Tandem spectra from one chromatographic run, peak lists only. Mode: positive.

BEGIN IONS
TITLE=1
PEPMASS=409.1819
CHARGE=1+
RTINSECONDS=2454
55.0549 5
57.0706 43
59.9910 22
89.0423 6
116.0530 100
128.1430 2
172.1153 60
204.0873 21
END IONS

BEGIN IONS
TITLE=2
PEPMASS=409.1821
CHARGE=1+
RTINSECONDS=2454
55.0549 3
57.0706 42
59.9909 22
62.8911 2
116.0530 100
128.1426 2
172.1151 54
204.0870 21
END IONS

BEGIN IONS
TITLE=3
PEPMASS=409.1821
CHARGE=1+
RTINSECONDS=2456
55.0549 2
57.0706 53
59.9910 24
89.0423 7
116.0530 100
128.1433 3
172.1152 68
204.0874 24
END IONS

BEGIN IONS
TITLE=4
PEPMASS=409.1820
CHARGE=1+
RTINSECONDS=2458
55.0549 6
57.0706 55
59.9909 24
89.0423 7
116.0530 100
128.1432 4
130.0682 3
172.1152 55
204.0874 24
END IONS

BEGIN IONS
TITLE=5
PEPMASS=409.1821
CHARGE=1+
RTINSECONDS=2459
55.0549 4
57.0706 45
59.9909 23
89.0424 4
116.0529 100
128.1435 3
130.1593 2
172.1153 55
204.0873 20
END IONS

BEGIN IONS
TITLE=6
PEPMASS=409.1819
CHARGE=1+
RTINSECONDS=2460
55.0549 5
57.0705 50
59.9909 23
89.0425 6
116.0529 100
117.0561 3
128.1434 3
172.1152 62
173.1182 2
204.0873 24
END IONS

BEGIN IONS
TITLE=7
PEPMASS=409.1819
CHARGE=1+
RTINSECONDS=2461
55.0549 5
57.0705 50
59.9909 25
89.0424 7
116.0530 100
128.1434 4
172.1152 62
204.0872 26
END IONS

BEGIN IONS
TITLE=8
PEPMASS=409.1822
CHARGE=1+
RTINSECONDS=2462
55.0549 5
57.0706 48
59.9909 24
89.0424 7
116.0530 100
117.0560 2
128.1431 4
172.1153 57
204.0874 24
END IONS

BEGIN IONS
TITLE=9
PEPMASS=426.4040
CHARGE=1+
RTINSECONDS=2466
57.0705 4
71.0861 3
95.0858 4
97.1014 3
115.0867 100
324.3256 16
338.3412 31
339.3434 3
355.3654 4
381.3472 22
END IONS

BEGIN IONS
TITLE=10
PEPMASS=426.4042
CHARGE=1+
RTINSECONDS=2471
56.0502 4
57.0706 3
71.0860 4
85.1016 4
95.0860 3
115.0867 100
324.3257 16
338.3409 35
355.3679 5
381.3471 21
END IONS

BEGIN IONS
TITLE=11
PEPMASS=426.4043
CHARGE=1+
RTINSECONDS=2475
57.0706 3
71.0859 3
95.0858 3
115.0867 100
129.1024 3
324.3258 16
338.3412 35
339.3449 3
355.3683 5
381.3470 25
END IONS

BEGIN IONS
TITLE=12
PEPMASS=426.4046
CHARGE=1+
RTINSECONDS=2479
57.0705 3
71.0860 4
95.0858 3
109.1013 3
115.0867 100
129.1021 3
324.3254 16
338.3410 38
355.3678 5
381.3470 23
END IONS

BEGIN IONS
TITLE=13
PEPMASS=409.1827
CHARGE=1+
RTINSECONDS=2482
55.0550 4
57.0706 54
59.9908 27
89.0426 3
116.0531 100
130.1592 4
172.1152 61
204.0871 31
256.9151 2
END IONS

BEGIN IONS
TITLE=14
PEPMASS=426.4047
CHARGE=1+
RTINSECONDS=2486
57.0705 4
71.0861 5
95.0857 5
115.0867 100
129.1021 3
324.3254 17
338.3409 33
339.3438 4
355.3681 5
381.3471 24
END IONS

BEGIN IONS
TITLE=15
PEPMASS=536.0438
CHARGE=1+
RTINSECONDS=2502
57.0706 6
89.0424 8
116.0529 14
128.1434 5
172.1155 7
204.0873 23
330.9479 13
331.9557 100
332.9591 8
363.9281 46
END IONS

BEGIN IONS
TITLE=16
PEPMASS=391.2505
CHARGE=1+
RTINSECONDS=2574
149.0232 35
197.0115 20
213.0062 31
214.9856 42
229.0011 100
232.9960 13
247.0116 19
253.0738 16
269.0686 15
285.0632 13
END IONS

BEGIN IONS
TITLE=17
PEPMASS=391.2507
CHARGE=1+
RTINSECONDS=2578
149.0232 29
197.0116 16
213.0063 34
214.9857 40
229.0011 100
232.9963 13
247.0118 19
253.0734 18
269.0693 15
285.0635 12
END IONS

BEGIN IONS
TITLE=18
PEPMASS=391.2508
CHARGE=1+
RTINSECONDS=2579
149.0232 30
197.0114 25
213.0063 40
214.9855 45
229.0012 100
232.9962 16
247.0118 22
253.0733 20
269.0688 18
285.0633 14
END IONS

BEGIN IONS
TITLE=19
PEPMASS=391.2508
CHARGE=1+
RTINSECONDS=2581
149.0231 24
197.0113 18
213.0063 36
214.9856 37
229.0012 100
232.9966 12
247.0117 21
253.0737 15
269.0687 14
285.0635 13
END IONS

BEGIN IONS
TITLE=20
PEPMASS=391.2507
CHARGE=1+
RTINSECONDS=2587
149.0231 22
197.0117 21
198.9904 13
213.0061 35
214.9855 39
229.0012 100
247.0119 23
253.0740 18
269.0688 15
285.0635 13
END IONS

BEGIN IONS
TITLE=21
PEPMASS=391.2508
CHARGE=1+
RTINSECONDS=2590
149.0233 26
197.0116 19
213.0063 29
214.9856 33
229.0012 100
232.9956 12
247.0114 18
253.0736 17
269.0685 15
285.0637 13
END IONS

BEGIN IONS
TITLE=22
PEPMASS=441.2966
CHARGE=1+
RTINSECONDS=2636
129.1022 19
171.0047 4
210.0154 3
315.1554 23
324.3259 41
325.3285 11
369.3858 16
370.3870 12
385.6768 2
441.2970 100
END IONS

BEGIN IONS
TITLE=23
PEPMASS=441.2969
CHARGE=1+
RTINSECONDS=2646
129.1022 19
171.0037 3
174.1597 2
218.1970 2
315.1565 20
324.3261 45
325.3283 11
369.3841 24
370.3873 12
441.2974 100
END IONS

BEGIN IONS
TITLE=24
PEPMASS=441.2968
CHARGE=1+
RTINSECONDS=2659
66.0928 2
129.1024 17
158.0324 21
171.0046 5
315.1569 19
324.3253 46
325.3291 12
369.3835 23
370.3853 10
441.2973 100
END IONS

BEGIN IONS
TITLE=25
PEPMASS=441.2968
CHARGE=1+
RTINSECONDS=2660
129.1022 29
158.0323 21
171.0058 6
174.1594 5
315.1553 26
324.3264 49
325.3291 19
369.3826 22
370.3877 8
441.2975 100
END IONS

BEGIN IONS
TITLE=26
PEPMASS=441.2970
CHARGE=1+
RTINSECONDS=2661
129.1020 22
158.0319 14
189.0151 3
215.0955 3
315.1568 24
324.3257 46
325.3292 18
369.3828 18
370.3873 14
441.2964 100
END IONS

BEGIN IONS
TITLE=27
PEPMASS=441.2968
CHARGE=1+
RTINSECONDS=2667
96.8797 4
129.1023 27
158.0329 10
171.0041 4
315.1570 23
324.3259 46
325.3289 19
369.3829 25
370.3864 15
441.2968 100
END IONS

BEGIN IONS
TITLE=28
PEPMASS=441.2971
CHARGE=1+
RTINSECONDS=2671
129.1023 23
158.0320 5
275.0492 3
315.1562 23
324.3256 48
325.3282 13
351.2222 3
369.3842 25
370.3849 11
441.2964 100
END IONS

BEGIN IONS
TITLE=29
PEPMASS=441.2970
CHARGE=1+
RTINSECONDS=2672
129.1019 37
154.1530 5
158.0321 9
171.0054 5
315.1546 21
324.3261 64
325.3287 22
369.3820 20
370.3874 9
441.2975 100
END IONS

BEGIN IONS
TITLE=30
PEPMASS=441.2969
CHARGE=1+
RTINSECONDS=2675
73.9359 4
129.1021 32
158.0321 5
174.1584 5
315.1562 24
324.3259 69
325.3283 28
369.3854 28
370.3854 12
441.2966 100
END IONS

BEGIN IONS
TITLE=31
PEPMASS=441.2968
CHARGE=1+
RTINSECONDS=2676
129.1020 16
158.0318 3
171.0047 4
315.1557 24
324.3257 38
325.3283 10
369.3840 16
370.3875 11
374.9927 2
441.2973 100
END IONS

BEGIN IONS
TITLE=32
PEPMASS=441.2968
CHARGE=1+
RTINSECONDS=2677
129.1018 21
171.0047 8
174.1587 6
315.1556 22
324.3253 62
325.3279 18
369.3822 23
370.0792 5
370.3882 8
441.2979 100
END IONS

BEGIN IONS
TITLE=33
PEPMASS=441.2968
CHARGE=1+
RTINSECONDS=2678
106.8836 4
128.0369 4
129.1023 26
315.1562 17
324.3257 50
325.3310 10
369.3850 20
370.3853 4
441.2964 100
END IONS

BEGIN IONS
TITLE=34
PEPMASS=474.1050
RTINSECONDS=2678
116.0530 58
117.0566 6
118.0492 6
128.1433 11
136.0505 31
172.1153 100
173.1189 20
174.1105 11
288.0329 11
474.1047 19
END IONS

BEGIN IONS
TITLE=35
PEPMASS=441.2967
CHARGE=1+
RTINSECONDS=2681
61.0044 4
129.1021 20
171.0056 5
202.9969 4
315.1566 26
324.3258 40
325.3287 16
369.3824 20
370.3848 7
441.2964 100
END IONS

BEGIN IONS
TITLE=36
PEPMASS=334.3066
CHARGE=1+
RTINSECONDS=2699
53.0229 5
166.9852 9
167.9929 13
250.7690 6
334.3076 100
END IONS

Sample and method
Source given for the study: environmental samples
Method: carboxylic derivatization
Data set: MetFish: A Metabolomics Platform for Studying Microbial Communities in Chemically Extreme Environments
